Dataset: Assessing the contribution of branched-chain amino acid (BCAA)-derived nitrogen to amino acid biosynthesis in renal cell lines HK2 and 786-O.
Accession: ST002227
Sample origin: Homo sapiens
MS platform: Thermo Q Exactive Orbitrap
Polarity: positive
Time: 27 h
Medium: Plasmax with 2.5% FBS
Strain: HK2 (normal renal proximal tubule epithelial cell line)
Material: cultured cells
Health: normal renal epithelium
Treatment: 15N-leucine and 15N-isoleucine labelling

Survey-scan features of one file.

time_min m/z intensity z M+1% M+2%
14.54 137.059 6.6e5 - - -
14.54 175.144 2.4e5 - - -
14.54 716.138 1.2e5 - - -
14.60 141.050 2.1e5 - - -
14.60 158.096 1.2e5 - - -
14.60 131.106 9.8e4 - - -
14.63 112.050 6.9e5 - - -
14.63 289.256 1.5e5 - - -
14.63 262.143 1.5e5 - - -
14.63 284.196 1.2e5 - - -
14.65 212.086 2.0e5 - - -
14.65 707.364 1.4e5 - - -
14.65 335.156 1.3e5 - - -
14.65 124.041 1.1e5 - - -
14.67 216.066 6.9e5 1 9 -
14.67 212.063 1.1e5 - - -
14.69 344.057 1.2e6 1 8 -
14.69 304.065 4.3e5 - - -
14.69 555.145 3.8e5 - - -
14.69 193.094 1.5e5 - - -
14.69 712.361 1.5e5 - - -
14.69 706.650 1.4e5 - - -
14.69 345.054 1.3e5 - - -
14.71 250.050 8.8e5 - - -
14.71 323.073 8.0e5 1 18 -
14.71 212.084 2.5e5 - - -
14.71 275.103 1.7e5 - - -
14.71 212.103 1.4e5 - - -
14.71 276.070 1.4e5 - - -
14.71 286.055 1.3e5 - - -
14.71 619.192 1.3e5 - - -
14.71 215.093 1.2e5 - - -
14.71 110.071 1.1e5 - - -
14.71 306.180 1.0e5 - - -
14.71 130.050 9.5e4 - - -
14.73 235.153 1.2e5 - - -
14.73 526.429 1.1e5 - - -
14.73 315.157 1.1e5 - - -
14.73 705.935 1.0e5 - - -
14.73 711.359 9.4e4 - - -
